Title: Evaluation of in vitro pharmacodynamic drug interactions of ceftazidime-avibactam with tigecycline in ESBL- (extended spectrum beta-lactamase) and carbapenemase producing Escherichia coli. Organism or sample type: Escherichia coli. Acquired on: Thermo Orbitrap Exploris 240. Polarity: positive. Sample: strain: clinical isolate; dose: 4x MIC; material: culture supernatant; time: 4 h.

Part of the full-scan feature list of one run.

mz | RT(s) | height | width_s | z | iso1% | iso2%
106.0497 | 917 | 1.8e5 | 10 | - | - | -
302.2070 | 917 | 2.9e4 | 23 | - | - | -
648.9922 | 918 | 3.7e4 | 17 | - | - | -
482.4048 | 918 | 2.9e4 | 9 | - | - | -
116.0893 | 919 | 3.1e4 | 13 | - | - | -
106.0497 | 920 | 1.9e5 | 17 | - | - | -
182.1174 | 920 | 3.4e4 | 53 | - | - | -
132.0653 | 921 | 9.5e5 | 5 | - | - | -
444.2639 | 922 | 5.7e4 | 29 | - | - | -
711.3471 | 922 | 4.7e4 | 23 | - | - | -
159.1208 | 922 | 3.2e4 | 39 | - | - | -
125.1071 | 922 | 3.2e4 | 27 | - | - | -
103.0582 | 922 | 3.0e4 | 33 | - | - | -
283.1649 | 922 | 3.0e4 | 32 | - | - | -
273.1807 | 923 | 3.2e4 | 37 | - | - | -
535.9407 | 924 | 8.6e4 | 18 | - | - | -
326.5297 | 924 | 3.1e4 | 22 | - | - | -
252.1705 | 924 | 3.0e4 | 12 | - | - | -
244.1735 | 924 | 2.9e4 | 32 | - | - | -
181.0970 | 925 | 8.5e4 | 23 | - | - | -
147.1127 | 926 | 8.9e5 | 118 | - | - | -
536.6091 | 926 | 5.9e4 | 14 | - | - | -
263.1423 | 926 | 3.4e4 | 18 | - | - | -
303.8835 | 926 | 3.2e4 | 21 | - | - | -
129.0738 | 926 | 3.1e4 | 18 | - | - | -
120.0654 | 927 | 1.4e6 | 15 | - | - | -
116.0539 | 927 | 3.6e4 | 13 | - | - | -
154.0974 | 928 | 3.0e4 | 34 | - | - | -
131.0530 | 928 | 2.9e4 | 26 | - | - | -
98.0963 | 928 | 2.9e4 | 10 | - | - | -
148.0774 | 929 | 9.1e4 | 15 | - | - | -
122.0711 | 929 | 3.2e4 | 25 | - | - | -
141.1133 | 929 | 2.9e4 | 21 | - | - | -
426.2228 | 929 | 2.9e4 | 6 | - | - | -
536.2750 | 930 | 7.6e4 | 20 | - | - | -
228.4189 | 930 | 3.6e4 | 7 | - | - | -
170.1287 | 930 | 2.8e4 | 32 | - | - | -
100.0756 | 930 | 6.1e5 | 9 | - | - | -
551.7870 | 930 | 7.1e4 | 22 | - | - | -
132.0653 | 931 | 1.0e6 | 10 | - | - | -
198.1317 | 931 | 3.3e4 | 75 | - | - | -
130.0861 | 932 | 6.9e5 | 77 | - | - | -
116.0679 | 932 | 1.2e5 | 18 | - | - | -
190.1436 | 932 | 3.2e4 | 18 | - | - | -
120.0653 | 933 | 1.3e6 | 6 | - | - | -
551.2855 | 933 | 1.4e5 | 21 | 1 | 21 | -
271.2015 | 933 | 3.3e4 | 76 | - | - | -
788.1453 | 933 | 3.0e4 | 7 | - | - | -
206.6369 | 934 | 2.9e4 | 5 | - | - | -
803.4066 | 934 | 2.8e4 | 17 | - | - | -
371.3154 | 935 | 4.8e4 | 63 | - | - | -
494.8113 | 935 | 4.0e4 | 68 | - | - | -
152.1181 | 935 | 3.1e4 | 48 | - | - | -
458.2536 | 936 | 4.4e4 | 28 | - | - | -
584.2776 | 936 | 4.4e4 | 18 | - | - | -
684.2023 | 936 | 3.6e4 | 6 | - | - | -
132.0653 | 937 | 9.9e5 | 9 | - | - | -
289.1543 | 938 | 3.6e4 | 20 | - | - | -
156.1130 | 938 | 2.9e4 | 46 | - | - | -
148.0774 | 940 | 9.5e4 | 34 | - | - | -
106.0497 | 941 | 1.7e5 | 8 | - | - | -
184.1331 | 941 | 3.3e4 | 9 | - | - | -
103.0582 | 941 | 2.9e4 | 14 | - | - | -
711.0132 | 942 | 5.0e4 | 25 | 3 | 122 | -
166.0973 | 942 | 3.3e4 | 17 | - | - | -
116.1433 | 942 | 3.2e4 | 38 | - | - | -
132.0654 | 943 | 9.8e5 | 5 | - | - | -
115.0865 | 943 | 4.6e5 | 35 | - | - | -
247.1114 | 943 | 3.6e4 | 13 | - | - | -
285.2170 | 943 | 3.0e4 | 18 | - | - | -
388.2916 | 944 | 1.7e5 | 8 | 1 | 17 | -
86.0980 | 945 | 3.8e4 | 5 | - | - | -
582.2992 | 945 | 3.3e4 | 12 | - | - | -
151.0576 | 945 | 3.0e4 | 9 | - | - | -
206.6369 | 945 | 2.9e4 | 6 | - | - | -
179.0926 | 946 | 3.2e4 | 34 | - | - | -
84.0806 | 947 | 3.4e5 | 16 | - | - | -
158.9612 | 947 | 3.3e4 | 26 | - | - | -
259.1074 | 947 | 3.2e4 | 53 | - | - | -
157.1334 | 947 | 3.1e4 | 92 | - | - | -
302.2072 | 948 | 3.2e4 | 20 | - | - | -
180.0766 | 948 | 2.8e4 | 12 | - | - | -
74.0599 | 949 | 5.9e5 | 14 | - | - | -
61.0105 | 949 | 3.2e4 | 19 | - | - | -
231.2179 | 950 | 4.2e4 | 19 | - | - | -
147.0763 | 950 | 3.2e4 | 33 | - | - | -
110.0599 | 950 | 2.8e4 | 12 | - | - | -
684.2022 | 951 | 3.5e4 | 6 | - | - | -
327.7001 | 951 | 3.2e4 | 15 | - | - | -
98.0963 | 952 | 3.0e4 | 35 | - | - | -
132.0654 | 953 | 9.6e5 | 12 | - | - | -
147.1127 | 953 | 8.6e5 | 27 | - | - | -
121.0646 | 953 | 8.9e4 | 55 | - | - | -
218.1498 | 953 | 3.6e4 | 52 | - | - | -
651.8247 | 953 | 3.0e4 | 5 | - | - | -
104.0705 | 954 | 9.2e5 | 7 | - | - | -
250.1184 | 954 | 3.1e4 | 27 | - | - | -
85.0759 | 954 | 3.0e4 | 19 | - | - | -
103.0582 | 954 | 2.9e4 | 11 | - | - | -
798.4020 | 954 | 2.8e4 | 7 | - | - | -
